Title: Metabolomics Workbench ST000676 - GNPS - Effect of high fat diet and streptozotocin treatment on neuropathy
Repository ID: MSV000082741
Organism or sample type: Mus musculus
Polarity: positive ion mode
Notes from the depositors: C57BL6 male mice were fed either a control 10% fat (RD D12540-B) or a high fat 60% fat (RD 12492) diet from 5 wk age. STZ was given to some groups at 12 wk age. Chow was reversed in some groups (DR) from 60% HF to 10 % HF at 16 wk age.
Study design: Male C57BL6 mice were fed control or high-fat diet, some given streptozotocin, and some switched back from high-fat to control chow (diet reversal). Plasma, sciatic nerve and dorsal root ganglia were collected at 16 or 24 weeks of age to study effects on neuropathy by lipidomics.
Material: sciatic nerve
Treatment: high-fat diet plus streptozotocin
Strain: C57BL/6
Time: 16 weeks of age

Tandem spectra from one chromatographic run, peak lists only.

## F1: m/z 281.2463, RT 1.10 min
57.0719,4
81.0723,3
95.0844,2
98.9741,2
107.0841,3
109.1012,3
119.0880,2
121.0269,5
122.0311,3
123.0291,4
123.1162,3
133.0628,4
135.0802,7
141.1252,3
147.0655,3
149.0229,50
150.0254,77
151.0272,100
175.1438,3
205.0895,3
206.0910,6
207.0890,16
235.2407,4
245.2249,6
253.2446,3
263.2141,2
263.2363,10
281.2500,28

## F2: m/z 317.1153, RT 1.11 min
57.0723,3
67.0591,2
81.0700,2
83.0863,1
95.0854,3
98.1029,1
98.9721,3
109.1005,2
110.1090,2
126.1387,2
127.1129,2
134.1077,2
141.1247,4
175.1514,2
176.1499,2
193.1501,2
236.2489,3
245.2318,3
246.2307,8
254.2563,1
256.9655,12
263.2380,2
264.2390,13
281.2466,12
282.2492,62
299.2509,3
300.2599,40
317.1149,100

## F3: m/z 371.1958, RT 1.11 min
59.0629,78
85.0273,2
88.1140,2
119.0861,3
133.0639,2
143.0821,2
145.1005,2
147.0686,3
157.1020,7
159.1114,2
185.1301,8
203.1450,2
221.1560,3
268.2622,9
268.9933,2
275.2764,2
280.1060,2
289.1661,4
292.9127,2
353.2097,2
354.3787,2
371.1948,100

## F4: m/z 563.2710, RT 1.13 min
59.0641,11
167.0815,2
267.1597,3
285.1654,4
285.1934,2
457.1870,5
476.1985,1
483.3985,10
483.4135,7
503.1874,11
503.2318,4
563.2740,100

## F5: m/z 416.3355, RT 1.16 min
85.0300,5
108.0864,1
119.0857,16
120.0885,9
133.0628,1
135.0805,2
136.0819,1
144.1102,1
145.0479,1
199.0707,1
237.2139,1
249.1390,1
263.1288,1
264.1308,2
265.1312,2
282.1479,1
299.1644,1
331.2593,1
339.2565,2
343.1290,1
357.2596,1
398.1969,1
399.2123,7
399.2491,6
399.3365,1
416.3356,100

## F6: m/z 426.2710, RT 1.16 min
59.0636,2
88.1128,17
99.0402,3
119.0823,2
120.0861,4
133.0658,9
134.0667,6
135.0875,2
146.1074,2
155.0124,2
158.1055,2
159.1119,5
159.1276,2
160.1226,4
187.1086,3
188.1153,6
259.1353,2
275.1653,3
285.2428,28
291.1605,4
292.1454,1
292.1642,3
366.2949,2
381.2054,3
408.2475,9
409.2239,2
409.2967,8
426.2682,100

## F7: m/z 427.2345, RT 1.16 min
59.0626,18
88.1143,3
89.1161,1
91.0576,1
99.0437,1
104.9913,2
119.0834,8
123.0785,1
133.0654,1
285.2360,2
286.2481,3
293.1679,2
307.1935,2
324.3305,1
367.2396,1
369.1977,2
383.1734,1
395.1679,3
409.2418,2
410.3182,2
427.2391,100

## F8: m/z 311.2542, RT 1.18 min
93.0762,11
99.0803,7
105.0709,12
123.1177,10
133.0617,40
133.0986,10
135.1147,22
135.1261,8
161.0936,9
175.1102,6
175.1512,6
191.1736,22
221.1154,20
223.1386,7
251.1861,11
251.1986,16
251.2087,7
257.2213,11
275.1900,22
275.2364,17
279.1937,17
279.2259,38
293.2280,8
293.2483,42
294.1800,44
294.2082,53
294.2432,15
311.2574,100

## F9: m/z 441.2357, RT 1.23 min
59.0626,29
59.9554,1
80.0560,1
88.1113,4
89.0622,4
119.0875,12
133.0704,2
133.0848,5
177.1106,3
284.1794,4
298.9584,2
300.2513,3
321.2094,2
340.2104,8
348.7266,4
380.9487,2
380.9748,3
381.2642,3
423.3458,1
424.3298,5
424.3375,4
424.3642,6
441.2346,100

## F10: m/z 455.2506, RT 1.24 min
59.0622,38
119.0860,7
133.0650,1
394.8667,1
437.3658,1
455.2520,100

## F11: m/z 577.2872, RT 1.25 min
59.0636,5
278.2152,1
281.1634,1
419.1756,3
419.1997,4
435.2623,1
436.2611,1
437.1917,2
442.3239,2
456.1985,4
480.1900,1
497.4234,2
517.2297,2
534.2339,2
535.2618,1
558.9407,1
560.3848,2
577.2910,100

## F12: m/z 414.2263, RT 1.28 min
88.1123,5
107.0854,3
113.0601,2
119.0855,29
133.0645,21
135.0815,8
199.1105,3
201.1279,6
207.0994,3
247.1336,5
263.1245,21
397.1953,100
397.2894,3
397.3379,3
414.2283,16

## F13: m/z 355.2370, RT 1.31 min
59.0624,67
88.1119,2
95.0822,2
102.0937,2
119.0852,9
133.0616,4
149.0217,8
166.0767,2
175.0173,3
179.1077,3
187.1125,4
199.0708,2
205.0766,3
221.1072,3
221.1198,7
231.0788,6
234.8976,7
294.9303,17
295.1931,17
299.1324,8
299.1453,3
319.2889,5
323.2531,2
338.1745,4
355.2344,100

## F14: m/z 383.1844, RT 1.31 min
59.0611,3
81.0733,2
99.0457,2
107.0884,4
109.1033,5
119.0852,5
133.0628,29
144.0976,3
151.0723,3
157.1074,3
159.1171,4
187.1248,3
231.0968,8
231.1097,3
233.1187,6
247.2296,3
249.1120,22
301.1397,100
301.1794,2
322.8904,5
351.2625,2
365.3022,3

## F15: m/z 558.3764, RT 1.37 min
88.1139,17
104.1041,3
143.1232,1
301.1489,3
319.1920,1
373.2191,2
373.2396,1
437.1598,1
437.1908,3
456.2261,1
463.0055,1
467.2396,3
471.2540,3
475.0224,2
498.2129,2
498.2319,1
498.2560,3
499.2111,7
499.2329,6
541.4247,4
556.6194,1
558.3730,100

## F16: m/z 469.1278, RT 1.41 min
59.0628,6
173.1259,1
221.0574,2
284.1830,2
301.1458,2
328.2570,1
349.1667,32
409.1613,6
409.1933,4
409.2156,2
469.1299,100

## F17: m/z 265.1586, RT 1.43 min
79.0556,2
91.0518,3
91.0588,3
103.0062,3
105.0691,2
115.0558,4
116.0587,4
121.0286,3
121.0386,2
129.0700,4
131.0876,16
133.0645,7
145.0122,4
149.0228,69
159.0785,59
191.0765,7
205.0797,3
205.0933,2
219.1867,3
223.0937,3
230.1454,2
232.1253,2
265.1578,100

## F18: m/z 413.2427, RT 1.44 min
59.0625,100
59.0717,14
60.0809,4
85.0306,32
86.0304,9
119.0858,30
129.0564,23
133.0629,37
135.0782,12
171.0110,8
173.0946,5
189.0111,11
209.0816,8
252.1910,12
271.1537,9
279.1261,6
279.1520,6
301.1470,45
352.9705,11
353.2117,22
353.2324,11
353.2636,7
354.2710,20
396.1833,11
396.2057,23
396.3092,15
396.3167,8

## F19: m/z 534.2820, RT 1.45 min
59.0692,12
86.1017,4
88.1143,9
88.1229,4
103.0449,6
105.0677,28
119.0487,10
120.0863,5
162.9511,4
162.9674,10
239.1280,14
249.1116,33
313.2771,5
337.2216,8
369.1575,17
383.1729,4
397.0518,3
413.1811,9
454.4111,13
461.1651,19
475.2245,77
489.2252,100
493.0975,55
498.3338,13
517.2280,7
517.2601,7
517.2822,22
517.3325,10

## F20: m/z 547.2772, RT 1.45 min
59.0625,10
119.0864,9
133.0846,3
177.1084,3
184.0742,6
185.0725,1
248.2064,3
271.1477,1
292.2351,5
315.1786,1
335.2648,1
341.1193,1
383.1394,5
403.2272,3
404.2249,3
404.2628,3
417.1511,1
427.1280,2
435.1622,2
487.1723,2
529.3636,2
529.3871,2
530.2474,1
530.2792,2
530.3712,23
530.3967,4
545.6508,3
547.2731,100

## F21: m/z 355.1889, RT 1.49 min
59.0637,15
71.0507,2
103.0786,3
104.9875,3
107.0840,8
119.0819,18
133.0617,15
137.1027,4
139.1213,4
149.0205,10
152.0680,2
159.1148,31
179.1390,2
188.1150,12
205.0823,4
205.1259,10
221.1166,25
241.0977,4
247.0468,4
273.1790,100
279.1624,11
291.2357,16
337.2046,4
337.2351,5
337.2724,13
338.1740,5
355.1853,100

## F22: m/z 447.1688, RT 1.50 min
59.0631,2
147.1115,1
215.1386,3
223.0474,2
223.0634,2
240.9980,1
259.0081,5
267.1618,68
268.1549,2
279.1248,4
285.1617,1
285.1797,2
327.1833,29
327.2161,5
335.0330,2
335.1777,5
345.1867,2
387.0946,1
387.1436,4
387.2163,5
387.2471,8
387.2722,5
388.2470,3
388.2721,2
389.1625,1
391.1032,17
430.2936,2
447.1678,100

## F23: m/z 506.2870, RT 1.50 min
105.0698,11
119.0486,4
249.1111,12
293.1021,3
364.1125,3
365.2666,100
369.1668,12
383.1516,3
489.2240,85
506.2830,92

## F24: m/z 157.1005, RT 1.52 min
98.9745,5
115.0538,31
127.0513,5
128.0605,5
129.0714,8
141.0689,83
142.0771,100
157.0993,92

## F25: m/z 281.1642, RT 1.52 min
121.0286,3
122.0334,4
123.0333,2
149.0233,57
150.0259,74
151.0277,100
205.0847,4
206.0858,9
207.0916,20
263.2323,3
281.1626,25

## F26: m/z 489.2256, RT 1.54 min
59.0625,10
74.0984,3
105.0692,17
119.0506,5
119.0820,4
120.0855,4
135.0776,2
209.1392,1
210.1058,3
211.0637,1
229.0893,5
247.0935,2
249.1070,5
250.1133,2
281.1299,5
282.1365,2
293.0997,2
309.2066,2
341.1245,2
369.1645,8
383.1400,2
407.1279,7
416.2071,6
416.2245,11
428.9759,1
431.1711,1
472.2795,13
489.2270,100

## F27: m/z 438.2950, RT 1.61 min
85.0319,3
88.1110,6
218.0525,5
253.1408,2
257.9709,2
261.0480,4
262.0361,3
262.0544,2
304.1261,3
357.3099,3
377.1169,3
378.1292,15
379.2177,8
403.3326,3
420.2804,6
421.2527,6
421.3038,4
421.3419,2
421.3718,5
438.2958,100

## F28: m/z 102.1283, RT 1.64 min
60.0468,100
60.0836,16
102.1270,67

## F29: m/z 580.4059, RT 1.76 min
184.0735,15
301.1408,9
302.1446,8
497.0886,2
504.3402,5
520.2540,2
522.3552,100
539.1424,3
580.4058,19

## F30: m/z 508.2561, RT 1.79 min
183.0412,3
229.0007,16
367.2831,100
379.1028,3
435.1692,34
491.2292,28

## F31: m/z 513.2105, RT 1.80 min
250.9827,9
393.1766,2
457.1494,100
513.2097,58

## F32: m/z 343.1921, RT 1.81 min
59.0630,4
88.1125,1
105.0343,1
110.9740,3
163.0829,1
179.0354,1
198.0291,2
200.0941,2
205.0559,2
215.1119,2
240.2365,3
283.1760,6
298.2234,1
301.1457,7
302.1448,48
326.3008,6
343.1915,100

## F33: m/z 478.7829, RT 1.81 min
59.0719,4
83.0532,3
88.1133,19
101.0578,4
117.0070,6
135.0199,5
147.0177,9
159.0200,14
165.0295,30
183.0350,12
183.0453,8
184.0447,30
229.0003,82
230.0033,45
230.9947,8
231.0140,11
380.1028,11
381.1075,16
418.1659,6
435.1623,41
435.2456,9
436.1701,100
436.1953,18
437.1718,46
437.2018,10
462.1817,7

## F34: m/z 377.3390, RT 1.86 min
59.0621,35
98.9737,8
98.9835,2
160.9942,4
188.9825,2
217.0641,4
235.0785,3
256.9608,100
261.0409,16
274.9806,9
279.0475,4
317.0203,8
319.1999,8
321.0203,4
342.2037,4
360.2618,3
377.3345,56

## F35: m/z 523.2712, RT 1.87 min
59.0627,6
86.0973,3
104.1076,21
105.1111,6
124.9998,4
184.0728,100
185.0754,25
258.1098,3
340.2918,4
446.2702,3
505.3468,60
521.6913,4

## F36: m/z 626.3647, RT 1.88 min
122.0594,4
140.0683,2
188.0898,4
220.0352,4
276.0633,6
415.2502,4
463.2133,11
464.3080,7
485.2657,17
542.3214,100
544.3345,36
554.3099,4
566.3098,4
572.3315,12
590.3467,28
606.2604,2
608.3522,12
608.3715,4

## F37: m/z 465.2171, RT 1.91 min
119.0886,6
165.0458,2
167.0613,4
197.0737,7
209.1368,4
220.1239,22
222.1497,5
223.1483,9
225.0634,6
235.1471,100
236.1498,2
237.1638,24
259.0143,3
281.0941,4
281.1136,5
299.1141,3
299.1378,4
301.1327,5
313.1329,16
331.1437,57
377.0849,3
405.1694,4
406.2469,2
409.1180,4
433.1573,8
447.3340,2
448.3307,3
465.2166,84

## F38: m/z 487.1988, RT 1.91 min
59.0646,2
73.0814,1
133.0622,1
161.0127,1
209.0781,3
219.0515,13
275.1373,1
353.1280,8
425.2625,1
426.2733,4
444.2778,5
487.2005,100

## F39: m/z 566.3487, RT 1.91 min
59.0637,6
102.1281,10
119.0846,6
133.0643,9
184.0761,2
235.1496,5
259.0302,5
295.1283,2
297.1267,7
297.1456,3
307.1045,1
325.1291,4
339.2963,3
367.2821,21
415.2093,6
429.1852,4
447.2555,6
463.2199,8
465.1821,9
472.1835,5
508.2813,6
508.3143,20
508.3533,3
521.2568,7
533.2190,4
533.2480,2
549.2801,15
566.3541,100

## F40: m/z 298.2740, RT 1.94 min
59.0665,2
60.0544,5
95.0831,5
102.0918,5
122.0285,6
136.9261,7
149.0216,43
150.0250,67
151.0270,63
161.1082,3
196.9162,11
205.0829,5
205.1890,7
207.0926,35
240.1060,6
245.1260,8
245.2298,12
256.9642,33
263.1445,2
263.2441,10
280.2334,4
281.1532,11
281.1684,49
281.1919,4
281.2427,23
281.2523,6
281.2749,9
298.2765,100

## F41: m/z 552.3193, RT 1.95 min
59.0646,9
88.1125,65
119.0872,10
167.9762,11
194.9997,8
327.2316,6
367.3072,8
435.1844,5
437.1638,12
437.2037,5
441.2349,83
451.1392,5
451.1736,12
455.1215,7
455.1335,9
463.2162,10
476.2108,7
476.2408,19
491.2480,28
496.2204,11
506.2557,59
506.2725,9
509.2629,100
511.1858,21
534.3217,7
535.2928,6
550.5468,8
550.6362,8

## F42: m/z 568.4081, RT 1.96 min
184.0726,13
492.3425,5
510.3524,100
568.4070,18

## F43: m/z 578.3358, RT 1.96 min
88.1131,23
119.0846,1
192.9559,1
229.0018,1
282.2794,8
300.2885,5
321.2052,1
393.0811,1
435.1706,6
437.3312,1
449.1433,1
457.2002,31
475.2243,2
491.2301,3
517.1541,2
517.2184,1
518.2540,29
533.2692,1
533.2852,2
561.2869,1
578.3350,100

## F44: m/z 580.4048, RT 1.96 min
88.1129,4
104.1072,3
184.0726,10
301.1389,24
302.1429,28
436.1704,3
439.2836,3
457.2043,3
459.2011,4
504.3511,4
518.2482,6
520.2454,2
520.2657,7
522.3537,100
537.2694,5
580.4095,23

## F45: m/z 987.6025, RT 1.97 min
339.2866,3
367.2834,11
462.2968,5
480.3062,26
508.3021,15
931.4102,1
956.2922,1
987.5991,100

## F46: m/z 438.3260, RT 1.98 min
133.0852,4
155.0094,4
239.1480,13
266.2827,100
284.2944,47
364.2595,9
395.2568,5
420.2847,50
421.3490,8

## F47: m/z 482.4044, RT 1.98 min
89.0609,9
104.1083,2
133.0856,15
177.1121,9
195.1225,2
239.1490,3
283.1745,73
341.2937,4
464.3019,3
465.3754,25
482.4010,100

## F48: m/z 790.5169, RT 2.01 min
282.2795,16
300.2896,11
435.1676,10
512.2037,2
526.2952,2
532.3419,4
605.5457,100

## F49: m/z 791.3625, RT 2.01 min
282.2766,8
283.2829,4
300.2830,6
301.1411,6
301.2912,4
436.1706,5
457.1470,89
512.1993,3
513.2108,100
532.3500,5
533.3420,5
553.2655,3
605.5446,10
606.5522,84
731.2687,2
791.3620,88

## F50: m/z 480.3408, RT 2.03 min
62.0632,2
104.1068,3
181.0243,2
223.0600,4
240.0995,2
281.0495,3
297.0843,3
308.2918,6
339.2892,100
419.2484,3
462.2960,35
463.1319,3

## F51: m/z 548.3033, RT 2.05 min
104.1068,2
119.0857,35
133.0646,8
235.1474,3
263.1272,13
307.1166,5
397.2005,15
411.1782,8
489.2353,12
531.2720,100
548.3050,82
